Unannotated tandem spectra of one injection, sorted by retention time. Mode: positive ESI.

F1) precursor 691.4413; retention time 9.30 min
30-100%: m/z 251.0742, 688.4783, 689.4791, 691.4403
5-30%: m/z 233.0632, 252.0795, 269.0859, 308.1372, 325.1555, 516.3283, 519.2934, 579.3121, 628.4548, 631.4176, 632.4250
0-5%: m/z 205.0661, 223.0776, 244.1164, 270.0911, 307.1411, 401.2227, 415.1684, 571.4043, 576.3493, 577.3548, 610.4711, 629.4595, 633.4418

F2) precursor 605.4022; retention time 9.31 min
30-100%: m/z 605.4020
5-30%: m/z 207.0458, 225.0574, 493.2730, 545.3787
0-5%: m/z 109.0702, 121.0740, 151.0487, 159.0904, 161.0355, 179.0477, 189.0331, 197.0620, 226.0597, 281.1254, 321.1184, 325.2026, 353.1614, 381.1415, 433.2503, 434.2526, 489.3158, 490.3142, 494.2777, 546.3829, 547.3892, 602.4478, 603.4504

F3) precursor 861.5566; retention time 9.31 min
30-100%: m/z 415.1692, 471.2334, 527.2979
5-30%: m/z 149.0343, 163.0860, 184.0512, 219.1560, 416.1702, 472.2354, 528.3029, 563.2250, 564.2309, 581.2366, 582.2379, 583.3651, 619.2892, 620.2971, 637.2999, 675.3546, 676.3604, 731.4183, 732.4235, 861.5557
0-5%: m/z 267.1068, 417.1717, 473.2408, 638.3046, 859.5487

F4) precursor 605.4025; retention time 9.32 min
30-100%: m/z 605.4019
5-30%: m/z 207.0454, 225.0576, 433.2520, 493.2738, 545.3793, 546.3820
0-5%: m/z 133.0377, 151.0492, 161.0355, 163.0507, 179.0477, 189.0330, 197.0605, 226.0625, 227.0688, 281.1245, 299.1366, 321.1183, 325.2025, 381.1441, 434.2529, 489.3167, 490.3166, 494.2778, 547.3864, 602.4418, 603.4484

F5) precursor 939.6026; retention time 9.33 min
30-100%: m/z 939.6015
5-30%: m/z 774.5541, 937.5931
0-5%: m/z 121.0717, 184.0542, 341.2960, 459.2478, 471.2386, 472.2456, 500.4759, 518.4906, 519.4932, 520.5094, 527.2979, 528.3059, 581.2382, 582.2427, 605.4014, 606.4052, 661.4182, 681.5883, 682.5860, 775.5552, 776.5526, 936.5814, 936.6974, 936.8159, 937.7101

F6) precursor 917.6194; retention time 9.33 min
30-100%: m/z 305.9695, 415.1683, 471.2329, 527.2959, 528.3033, 774.5519
5-30%: m/z 184.0517, 219.1549, 259.1533, 416.1725, 472.2388, 563.2256, 564.2271, 581.2390, 582.2377, 583.3631, 619.2885, 620.2925, 625.2193, 626.2244, 637.3035, 638.3049, 675.3520, 676.3516, 693.3658, 731.4211, 775.5577, 776.5623

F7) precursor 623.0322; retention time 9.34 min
30-100%: m/z 540.0035, 623.0319
5-30%: m/z 331.9434, 351.9511, 393.9641, 413.9702, 415.9660, 455.9828, 457.9784, 475.9883, 477.9846, 541.0046, 558.0153
0-5%: m/z 289.9255, 367.1760, 373.9558, 621.4365

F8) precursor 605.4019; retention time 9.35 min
30-100%: m/z 225.0573, 605.4023
5-30%: m/z 179.0471, 207.0459, 433.2501, 493.2741, 545.3807, 546.3826, 602.4393, 603.4453
0-5%: m/z 133.0376, 151.0488, 161.0353, 163.0517, 189.0334, 197.0605, 208.0502, 226.0602, 227.0668, 281.1249, 299.1376, 321.1212, 378.1802, 434.2549, 489.3158, 490.3096, 494.2773, 547.3860

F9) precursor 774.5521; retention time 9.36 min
30-100%: m/z 184.0514, 774.5521
0-5%: m/z 185.0555, 295.1042, 346.2623, 612.4968, 613.4980, 771.5123, 771.5587, 772.4976, 772.6250

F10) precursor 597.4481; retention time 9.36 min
30-100%: m/z 595.4518, 597.4492
5-30%: m/z 341.1975
0-5%: m/z 225.0572, 313.1888, 339.1812, 342.2018, 509.3531

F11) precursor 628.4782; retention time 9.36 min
30-100%: m/z 225.0581, 341.1983, 357.1929, 625.4231, 626.4257, 626.5302
5-30%: m/z 84.9958, 107.0544, 145.0770, 179.0506, 207.0447, 209.1688, 226.0632, 262.2385, 264.1073, 267.1940, 309.2027, 311.2118, 325.2031, 327.2182, 333.1552, 342.2019, 358.1943, 369.1604, 371.2124, 541.3874, 542.3875, 625.5220

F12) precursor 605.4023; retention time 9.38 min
30-100%: m/z 225.0575, 602.4396, 605.4020
5-30%: m/z 179.0481, 207.0454, 226.0612, 433.2485, 490.3100, 493.2735, 545.3801, 546.3811, 603.4410
0-5%: m/z 151.0495, 161.0356, 189.0332, 197.0607, 208.0465, 243.0669, 281.1247, 321.1200, 377.1776, 378.1758, 381.1458, 434.2540, 489.3127, 491.3119, 494.2757, 547.3893

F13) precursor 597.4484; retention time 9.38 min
30-100%: m/z 595.4538, 597.4497
5-30%: m/z 341.1988
0-5%: m/z 313.1861, 339.1821, 342.2023, 488.2980

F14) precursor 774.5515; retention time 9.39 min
30-100%: m/z 184.0515
5-30%: m/z 185.0553, 772.6214, 774.5510
0-5%: m/z 518.4939, 771.5505, 772.5002

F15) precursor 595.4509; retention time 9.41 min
30-100%: m/z 595.4503
5-30%: m/z 313.1863, 339.1823, 341.1964, 593.4191
0-5%: m/z 107.0532, 109.0709, 133.0715, 135.0884, 183.0932, 255.1380, 264.1064, 301.2034, 308.1969, 311.1817, 337.1637, 340.1837, 342.2024, 343.1844, 343.2167, 368.2203, 481.3246, 482.3250, 505.3130, 592.4050, 592.6753, 593.5635, 593.6884

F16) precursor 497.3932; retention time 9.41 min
30-100%: m/z 497.3929
0-5%: m/z 181.0264, 365.1539, 494.5654, 495.5684

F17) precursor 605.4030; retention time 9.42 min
30-100%: m/z 602.4382, 603.4437, 605.4032
5-30%: m/z 225.0578, 490.3107, 491.3134, 493.2709, 545.3796
0-5%: m/z 121.0713, 145.0748, 147.0910, 183.0403, 207.0442, 226.0643, 378.1812, 433.2509, 546.3807

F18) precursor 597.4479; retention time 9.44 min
30-100%: m/z 597.4481
5-30%: m/z 339.1832, 341.1962, 595.4384
0-5%: m/z 107.0536, 145.0764, 171.0933, 209.1104, 211.1292, 225.1446, 264.1104, 285.2086, 309.2104, 311.1888, 313.1819, 323.1881, 325.1996, 340.1832, 342.2022, 343.1760, 343.2127, 467.3121, 481.3289, 488.2981, 490.3032, 506.3126, 579.4355, 594.4199

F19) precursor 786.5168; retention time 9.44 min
30-100%: m/z 184.0512, 786.5161
5-30%: m/z 300.1471, 318.1594, 346.1561, 726.4926, 727.5046, 766.5800
0-5%: m/z 185.0545, 282.1354, 328.1458, 347.1557, 364.1658, 614.3671, 615.3668, 666.4741, 674.3917, 728.5270, 767.5822, 783.5480, 784.5830

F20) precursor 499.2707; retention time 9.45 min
30-100%: m/z 181.0273, 497.3923, 499.2702
5-30%: m/z 109.0337, 153.0287, 182.0289, 390.2538
0-5%: m/z 91.0198, 97.0324, 121.0714, 145.0737, 173.1071, 183.0356, 196.1492, 199.0395, 226.9327, 262.2430, 278.1173, 497.2715

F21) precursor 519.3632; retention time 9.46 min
30-100%: m/z 519.3625
5-30%: m/z 407.2325, 517.3843
0-5%: m/z 119.0554, 149.0702, 237.1273, 280.2502, 295.1008, 296.1069, 299.0443, 309.0931, 408.2365, 463.3016, 464.3016, 475.3374, 500.4722, 501.4764, 502.4956

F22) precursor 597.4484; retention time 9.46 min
30-100%: m/z 595.4379, 597.4485
5-30%: m/z 339.1819, 341.1979, 343.2169, 594.4216
0-5%: m/z 107.0532, 109.0724, 145.0753, 157.0757, 159.0901, 171.0928, 183.0936, 189.1064, 308.1992, 309.2065, 313.1820, 323.1873, 325.2041, 340.1883, 342.1983, 345.1943, 467.3121, 468.3116, 488.2899, 579.4387, 594.5477, 594.6893

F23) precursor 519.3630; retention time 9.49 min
30-100%: m/z 517.3831, 519.3618
5-30%: m/z 407.2325, 408.2360
0-5%: m/z 237.1285, 280.2466, 295.1007, 475.3393

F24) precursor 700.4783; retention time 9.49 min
30-100%: m/z 700.4786
5-30%: m/z 320.1371, 528.3280, 588.3533, 640.4573, 641.4598
0-5%: m/z 228.1217, 246.1370, 256.1162, 257.1184, 274.1291, 292.1442, 302.1258, 317.1642, 321.1425, 416.2000, 445.2487, 476.2284, 529.3351, 584.3918, 589.3529, 639.4550, 642.4584, 643.4892, 697.4648, 697.6184, 698.4828, 698.5880

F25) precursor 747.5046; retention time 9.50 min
30-100%: m/z 184.0512
5-30%: m/z 185.0548, 744.5896, 747.5038
0-5%: m/z 124.9704, 495.2890, 603.5386, 745.5938

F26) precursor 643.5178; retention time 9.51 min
30-100%: m/z 262.2373, 280.2499, 500.4791, 501.4814, 502.4933, 518.4908, 519.4935, 640.4463, 641.4440
5-30%: m/z 95.0530, 256.2467, 263.2413, 264.2530, 281.2527, 334.2979, 341.1964, 355.2144, 503.4962, 520.5039, 521.5128, 640.9460
0-5%: m/z 111.0854, 245.2095, 265.2583, 354.2010, 355.1838, 379.2340, 385.1889

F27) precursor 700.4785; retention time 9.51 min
30-100%: m/z 700.4781
5-30%: m/z 274.1280, 320.1387, 528.3304, 588.3507, 640.4541, 641.4664, 697.4678, 698.4686
0-5%: m/z 228.1191, 246.1339, 256.1179, 292.1447, 302.1272, 303.1262, 321.1420, 383.2112, 416.1954, 445.2505, 476.2234, 501.3236, 529.3323, 584.3921, 589.3606, 637.4512, 639.4606, 642.4736, 698.5396

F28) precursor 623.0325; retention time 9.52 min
30-100%: m/z 477.9854, 540.0035, 623.0312
5-30%: m/z 331.9442, 351.9502, 393.9624, 413.9702, 415.9661, 455.9828, 457.9802, 475.9895, 541.0057, 558.0148
0-5%: m/z 269.9225, 289.9288, 290.9146, 341.1956

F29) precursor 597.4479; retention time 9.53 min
30-100%: m/z 597.4473
5-30%: m/z 339.1832, 341.1977, 595.4332
0-5%: m/z 95.0523, 105.0373, 125.0313, 147.0895, 149.0701, 159.0920, 161.0737, 163.1217, 187.1268, 267.1963, 272.0992, 311.1848, 313.2029, 323.1851, 325.2047, 338.1727, 340.1918, 342.2013, 343.2129, 344.2211, 453.2914, 454.2916, 594.4155, 594.5445

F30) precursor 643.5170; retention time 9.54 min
30-100%: m/z 262.2371, 280.2495, 500.4796, 501.4820, 502.4926, 518.4897, 519.4930, 520.5038, 641.4558
5-30%: m/z 133.0732, 256.2469, 263.2407, 264.2542, 281.2526, 334.2997, 341.1962, 503.4958, 521.5107, 535.3215, 640.4469, 640.9489
0-5%: m/z 83.0502, 135.0902, 265.2558, 325.2013, 339.1812, 354.2039, 357.1912

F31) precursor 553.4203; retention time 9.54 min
30-100%: m/z 325.2018, 553.4199
5-30%: m/z 93.0357, 107.0544, 119.0559, 133.0733, 147.0906, 159.0924, 173.1095, 211.1255, 267.1987, 326.2081, 550.6270, 551.6288
0-5%: m/z 95.0518, 105.0388, 135.0888, 145.0737, 151.0839, 161.1104, 169.0780, 175.1243, 185.1084, 227.1617, 268.2874, 284.2242, 285.2116, 551.4111

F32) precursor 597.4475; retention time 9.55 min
30-100%: m/z 597.4490
5-30%: m/z 339.1826, 341.1988, 595.4348
0-5%: m/z 105.0368, 121.0730, 145.0734, 147.0913, 157.0773, 159.0922, 161.1103, 169.0772, 177.0696, 213.1431, 297.1688, 311.1863, 312.1825, 313.1667, 313.2021, 319.2307, 340.1860, 342.2002, 343.2122, 577.4128, 582.4606, 594.4233, 594.5419, 595.5503

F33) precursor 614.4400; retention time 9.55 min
30-100%: m/z 614.4388
5-30%: m/z 390.1814, 502.3108, 503.3131, 611.4297, 612.5197
0-5%: m/z 84.9926, 97.0686, 145.0744, 147.0893, 189.0665, 195.1541, 257.2343, 297.1938, 298.1971, 299.1510, 325.1992, 341.1971, 355.1754, 355.2183, 357.1949, 359.2100, 391.1817, 428.2354, 504.3214, 595.4288, 596.4610, 612.4391

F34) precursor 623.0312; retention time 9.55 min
30-100%: m/z 540.0038, 623.0308
5-30%: m/z 331.9410, 351.9524, 393.9619, 413.9696, 415.9631, 455.9819, 475.9892, 477.9844, 541.0065, 558.0153
0-5%: m/z 269.9235, 289.9287, 373.9530, 620.4322

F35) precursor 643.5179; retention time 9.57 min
30-100%: m/z 262.2374, 280.2501, 500.4793, 501.4814, 502.4936, 518.4893, 519.4937, 520.5049
5-30%: m/z 95.0532, 256.2471, 263.2416, 264.2536, 265.2592, 281.2525, 341.2008, 355.1786, 503.4991, 521.5076, 580.4389, 640.4543, 641.4601
0-5%: m/z 97.0683, 121.0712, 339.1823, 353.1974, 354.2063, 581.4418, 640.5142

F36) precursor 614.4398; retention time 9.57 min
30-100%: m/z 502.3107, 614.4394
5-30%: m/z 297.1930, 390.1807, 503.3122, 611.4324, 612.4405, 612.5198
0-5%: m/z 84.9932, 133.0731, 135.0895, 145.0751, 147.0898, 157.0755, 171.0940, 195.1553, 225.1463, 265.1785, 283.1904, 355.1799, 355.2141, 357.1950, 359.2128, 391.1806, 504.3193, 558.3748, 595.4325, 597.4526

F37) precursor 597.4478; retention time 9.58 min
30-100%: m/z 597.4477
5-30%: m/z 341.1990, 595.4323
0-5%: m/z 133.0725, 135.0915, 145.0742, 147.0915, 157.0770, 159.0934, 163.0504, 171.0929, 215.1603, 253.1781, 283.1859, 311.1930, 339.1815, 340.1868, 342.2015, 343.2164, 381.2368, 423.3499, 439.2729, 440.2796, 549.3973, 577.4229, 579.4363, 594.4188, 594.5452

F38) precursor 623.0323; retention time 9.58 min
30-100%: m/z 540.0034, 623.0325
5-30%: m/z 289.9332, 331.9432, 351.9503, 393.9633, 413.9713, 415.9659, 455.9826, 457.9797, 475.9886, 477.9865, 541.0029, 558.0144
0-5%: m/z 395.9591, 478.9851, 621.4473

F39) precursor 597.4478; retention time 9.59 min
30-100%: m/z 595.4327, 597.4478
0-5%: m/z 105.0388, 107.0541, 119.0577, 143.0592, 145.0736, 149.0703, 157.0783, 171.0949, 173.1089, 185.1127, 199.1319, 211.1301, 227.1626, 308.2006, 339.1815, 341.1974, 342.1999, 343.1798, 343.2152, 344.2178, 439.2751, 527.4042, 562.3817, 594.4247, 594.5473, 595.5538

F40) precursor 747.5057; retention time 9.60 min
30-100%: m/z 184.0512
5-30%: m/z 185.0543, 744.5924, 747.5047
0-5%: m/z 353.2969, 497.3076, 603.5370, 745.5977

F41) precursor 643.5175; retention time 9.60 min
30-100%: m/z 262.2371, 264.2540, 280.2494, 500.4796, 501.4817, 502.4930, 518.4895, 519.4935, 520.5051
5-30%: m/z 95.0520, 263.2422, 265.2592, 281.2529, 339.1816, 341.1964, 356.1892, 503.4960, 521.5084, 625.5104, 640.4587, 641.4656
0-5%: m/z 81.0350, 97.0686, 133.0743, 245.2094, 256.2474, 334.3047, 385.2258

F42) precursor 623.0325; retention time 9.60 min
30-100%: m/z 540.0033, 623.0332
5-30%: m/z 331.9439, 351.9488, 393.9632, 413.9710, 415.9659, 455.9829, 475.9894, 477.9854, 541.0045, 558.0142
0-5%: m/z 289.9308, 329.9475, 478.9848

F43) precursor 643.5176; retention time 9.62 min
30-100%: m/z 262.2376, 264.2534, 280.2485, 500.4787, 501.4812, 502.4944, 518.4901, 519.4927, 520.5046, 641.4733
5-30%: m/z 107.0542, 263.2414, 265.2582, 281.2512, 339.1821, 341.1981, 385.2260, 503.4959, 521.5101, 640.4630
0-5%: m/z 81.0339, 133.0729, 135.0898, 245.2094, 256.2481, 334.3002, 356.1848, 625.5022

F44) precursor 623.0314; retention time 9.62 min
30-100%: m/z 540.0035, 623.0319
5-30%: m/z 289.9285, 331.9430, 351.9508, 393.9622, 413.9699, 415.9642, 455.9853, 475.9889, 477.9848, 541.0065, 558.0143
0-5%: m/z 84.9929, 457.9758

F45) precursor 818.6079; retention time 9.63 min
30-100%: m/z 184.0508, 759.5324, 760.5367, 816.6002, 818.6068
5-30%: m/z 104.0753, 146.9553, 613.5547, 614.5555, 635.5378, 636.5402, 761.5399, 798.5969, 815.5726
0-5%: m/z 86.0623, 185.0578, 637.5542, 747.5082, 757.5119, 758.5247, 799.5934, 800.6072, 801.5904, 814.6193, 815.6859

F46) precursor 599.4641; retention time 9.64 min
30-100%: m/z 597.4465, 599.4634
5-30%: m/z 341.2000, 596.4340
0-5%: m/z 95.0513, 119.0555, 133.0730, 135.0544, 145.0754, 147.0913, 159.0924, 161.1102, 163.0485, 173.1111, 189.1073, 211.1308, 267.1947, 311.1909, 340.1830, 342.2019, 343.2155, 344.2155, 345.1939, 345.2310, 579.4379, 581.4525, 582.4529, 596.5105

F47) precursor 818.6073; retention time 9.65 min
30-100%: m/z 184.0515, 635.5385, 759.5306, 760.5367, 816.5990, 818.6058
5-30%: m/z 86.0619, 104.0751, 146.9562, 613.5558, 614.5613, 636.5388, 761.5443, 798.6040, 799.5977, 815.5704, 815.6288
0-5%: m/z 71.0494, 127.1202, 135.0895, 185.0552, 311.2423, 637.5436, 757.5259, 762.5510, 800.6018, 814.6243, 816.7000

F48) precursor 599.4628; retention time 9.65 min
30-100%: m/z 597.4456, 599.4634
5-30%: m/z 341.1986, 343.2144, 596.4373
0-5%: m/z 109.0710, 119.0569, 133.0725, 135.0514, 159.0916, 173.1107, 177.0678, 211.1309, 227.1623, 267.1975, 289.1633, 299.1852, 339.1806, 340.1855, 342.2005, 344.2192, 345.2337, 445.1526, 579.4427, 581.4544

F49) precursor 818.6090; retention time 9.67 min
30-100%: m/z 184.0515, 635.5380, 759.5336, 760.5371, 816.6012, 818.6088
5-30%: m/z 85.0662, 86.0615, 104.0755, 146.9556, 613.5554, 614.5623, 636.5427, 761.5362, 798.5892, 799.5947, 815.5812
0-5%: m/z 99.0836, 127.1201, 128.1151, 132.0726, 185.0559, 224.1817, 503.4056, 637.5453, 762.5449, 800.6016, 814.6261

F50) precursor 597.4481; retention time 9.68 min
30-100%: m/z 595.4330, 597.4473
5-30%: m/z 339.1833, 341.1989, 343.2133, 594.4214
0-5%: m/z 133.0742, 157.0756, 159.0909, 161.1089, 163.0522, 227.1599, 338.1707, 340.1838, 342.2029, 425.2577, 579.4354, 580.4551, 581.4542, 594.5376

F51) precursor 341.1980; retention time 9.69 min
30-100%: m/z 341.1983
5-30%: m/z 93.0346, 95.0535, 109.0734, 119.0588, 135.0895, 143.0608, 145.0740, 146.0806, 147.0896, 149.0724, 159.0943, 161.0720, 161.1063, 169.0752, 171.0907, 175.1232, 187.0884, 197.1170, 199.1274, 285.2061, 339.1805, 339.3310

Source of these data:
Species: Sarcophyton glaucum
Acquired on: maXis
Run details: latitude and longitude as deposited: 7.21 N, 134.38 E; extract: dichloromethane-methanol (1:1); genotype: clade D; material: soft coral tissue, dried; method: C18 reverse phase, ESI positive, maXis
Data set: Sarcophyton coral samples from Palau
